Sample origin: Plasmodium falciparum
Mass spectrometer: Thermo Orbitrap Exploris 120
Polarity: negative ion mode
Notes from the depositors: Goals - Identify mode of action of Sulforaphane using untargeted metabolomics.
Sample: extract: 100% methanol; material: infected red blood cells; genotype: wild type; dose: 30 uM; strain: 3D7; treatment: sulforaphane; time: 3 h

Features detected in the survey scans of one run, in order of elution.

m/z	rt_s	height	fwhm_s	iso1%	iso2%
687.279	780	2.6e5	5	-	-
865.724	780	2.6e5	30	-	-
931.358	780	2.5e5	22	-	-
163.963	780	2.3e5	36	-	-
923.362	780	1.9e5	37	-	-
164.978	780	1.9e5	30	-	-
628.828	780	1.5e5	8	-	-
885.723	780	1.3e5	13	-	-
994.171	780	1.3e5	12	-	-
136.983	780	9.7e4	16	-	-
898.205	780	6.2e5	28	-	-
931.191	780	5.4e5	18	-	-
878.710	780	4.4e5	25	-	-
314.918	780	4.0e5	38	-	-
408.883	780	3.9e5	27	-	-
1001.667	780	3.4e5	3	-	-
674.797	780	3.4e5	25	-	-
1004.669	780	3.3e5	18	-	-
966.345	780	2.9e5	22	-	-
141.981	780	2.1e5	27	-	-
244.963	780	1.9e5	31	-	-
935.387	780	1.9e5	20	-	-
812.744	780	1.8e5	39	-	-
914.720	780	1.8e5	49	-	-
674.781	780	1.7e5	21	-	-
121.030	780	1.5e5	12	-	-
559.322	780	1.3e5	6	-	-
295.405	781	7.7e5	41	-	-
590.815	781	7.6e5	37	-	-
816.083	781	2.6e5	19	-	-
1037.155	781	2.6e5	31	-	-
872.071	781	2.5e5	8	-	-
294.915	781	2.3e5	36	-	-
907.393	781	2.2e5	10	-	-
909.209	781	2.0e5	15	176	-
853.752	781	1.9e5	28	-	-
369.386	781	1.8e5	32	-	-
199.955	781	1.7e5	9	-	-
74.991	781	1.3e5	13	-	-
948.726	781	1.3e5	26	-	-
228.938	782	5.5e5	24	-	-
822.752	782	4.2e5	24	-	-
769.771	782	3.9e5	32	-	-
334.907	782	3.9e5	36	-	-
810.071	782	3.0e5	22	-	-
836.749	782	2.3e5	16	-	-
154.994	782	2.2e5	30	-	-
738.112	782	1.9e5	25	-	-
334.913	782	1.9e5	14	-	-
682.124	782	1.8e5	12	-	-
81.991	782	1.6e5	37	-	-
495.841	782	1.6e5	8	-	-
644.299	782	1.5e5	18	-	-
367.867	782	1.5e5	10	-	-
747.789	782	1.5e5	17	-	-
163.994	782	1.1e5	7	-	-
962.191	782	9.4e4	8	-	-
228.917	782	8.8e4	16	-	-
780.763	783	5.0e5	16	-	-
754.417	783	4.7e5	26	-	-
944.689	783	3.0e5	8	-	-
689.452	783	2.3e5	22	-	-
626.127	783	2.2e5	16	-	-
1036.989	783	1.9e5	6	-	-
507.334	783	1.8e5	10	-	-
228.944	783	1.6e5	33	-	-
641.091	783	1.3e5	11	-	-
360.894	783	1.3e5	12	-	-
182.989	784	7.1e5	58	-	-
1010.163	784	1.9e5	20	-	-
906.735	784	1.7e5	35	-	-
929.706	784	1.5e5	18	-	-
602.808	784	1.4e5	20	-	-
904.449	784	1.4e5	10	-	-
180.926	784	1.3e5	16	-	-
910.713	784	1.1e5	7	-	-
611.813	784	1.0e5	6	-	-
719.095	785	5.0e5	33	-	-
716.788	785	3.0e5	6	-	-
966.678	785	2.5e5	13	-	-
928.717	785	2.3e5	36	-	-
294.895	785	1.9e5	12	-	-
811.736	785	1.6e5	34	-	-
967.432	785	1.3e5	5	-	-
228.939	786	6.0e5	51	-	-
378.886	786	3.5e5	46	-	-
866.059	786	2.1e5	6	-	-
347.900	786	1.9e5	7	-	-
614.301	786	1.9e5	14	-	-
803.245	786	1.9e5	20	-	-
568.832	786	1.9e5	29	-	-
900.064	786	1.7e5	11	-	-
188.945	786	1.7e5	28	-	-
879.398	786	1.5e5	16	-	-
162.965	786	1.5e5	20	-	-
115.001	786	1.3e5	15	-	-
648.453	786	9.9e4	20	-	-
179.056	787	7.2e5	13	-	-
909.368	787	2.7e5	6	-	-
334.884	787	2.6e5	25	-	-
917.726	787	1.7e5	8	-	-
567.830	787	1.4e5	13	-	-
646.790	787	1.3e5	8	-	-
697.439	787	1.2e5	4	-	-
138.999	787	1.1e5	10	-	-
122.965	788	1.6e5	7	-	-
725.108	788	1.4e5	27	-	-
887.707	788	1.3e5	14	-	-
761.755	788	1.2e5	11	-	-
162.999	788	8.7e4	11	-	-
93.021	788	7.7e4	5	-	-
904.199	789	2.3e5	16	-	-
112.986	789	1.7e5	18	-	-
670.755	789	1.3e5	10	-	-
84.009	789	1.3e5	25	-	-
694.802	789	9.2e4	8	-	-
696.778	790	6.1e5	5	-	-
993.670	790	2.3e5	13	-	-
676.112	790	2.1e5	9	-	-
630.785	790	9.2e4	7	-	-
951.357	791	1.6e5	9	-	-
1015.332	791	1.3e5	10	-	-
122.964	791	1.3e5	5	-	-
957.431	791	9.8e4	9	-	-
228.926	792	3.8e5	13	-	-
1014.998	792	1.6e5	7	-	-
514.333	792	1.5e5	15	-	-
823.411	792	1.2e5	17	-	-
84.991	792	1.2e5	14	-	-
697.281	792	8.8e4	9	-	-
698.272	793	1.3e5	8	-	-
936.702	793	1.1e5	9	-	-
637.293	793	1.0e5	9	-	-
957.682	793	9.8e4	21	-	-
745.434	793	9.7e4	5	-	-
950.041	793	9.3e4	10	-	-
228.946	793	9.3e4	10	-	-
107.934	794	1.0e5	41	-	-
839.059	794	9.9e4	6	-	-
116.929	795	4.3e5	5	-	-
958.683	795	1.2e5	20	-	-
986.677	795	1.1e5	12	-	-
994.171	795	9.8e4	14	-	-
993.920	796	1.7e5	6	-	-
1002.001	796	1.6e5	13	-	-
922.048	796	1.5e5	8	-	-
923.363	796	1.5e5	18	-	-
689.451	796	1.4e5	13	-	-
188.934	796	1.4e5	5	-	-
994.005	797	1.2e5	23	-	-
93.020	797	8.9e4	4	-	-
858.731	798	1.4e5	16	-	-
747.090	798	9.3e4	7	-	-
303.233	798	7.8e4	13	-	-
330.880	798	7.5e4	17	-	-
400.886	799	2.2e5	11	-	-
916.035	799	1.2e5	19	-	-
1010.665	799	1.1e5	9	-	-
608.790	799	7.9e4	10	-	-
817.732	800	9.2e4	24	-	-
836.750	800	8.0e4	15	-	-
93.020	800	7.4e4	6	-	-
116.929	801	6.3e5	5	-	-
194.906	801	4.5e5	5	-	-
946.189	801	1.2e5	5	-	-
967.681	801	8.0e4	15	-	-
923.221	801	6.8e4	13	-	-
1036.988	801	1.3e5	11	-	-
71.012	801	1.2e5	19	-	-
930.941	801	7.2e4	11	-	-
1020.161	802	1.5e5	14	-	-
957.432	802	1.2e5	8	-	-
158.944	802	1.0e5	29	-	-
223.028	803	1.4e5	126	-	-
297.047	803	1.1e5	112	-	-
904.450	803	7.1e4	11	-	-
74.991	804	1.5e5	98	-	-
914.199	804	1.4e5	14	64	-
71.014	804	1.1e5	30	-	-
918.710	804	9.3e4	7	-	-
105.936	805	2.0e5	48	-	-
1010.415	805	1.2e5	5	-	-
163.061	805	1.2e5	193	-	-
205.160	806	9.6e4	39	-	-
851.404	806	9.4e4	29	-	-
188.935	806	9.4e4	6	-	-
957.368	806	8.6e4	11	-	-
118.952	806	7.9e4	21	-	-
1036.905	807	1.1e5	10	-	-
98.025	807	1.0e5	277	-	-
751.411	807	1.0e5	22	-	-
866.059	807	6.8e4	15	-	-
904.198	808	1.3e5	5	-	-
125.899	808	8.9e4	27	-	-
752.767	809	1.2e5	6	-	-
880.713	809	1.1e5	8	-	-
122.971	809	9.3e4	11	-	-
100.988	809	8.9e4	12	-	-
900.065	809	7.4e4	8	-	-
308.061	809	7.1e4	20	-	-
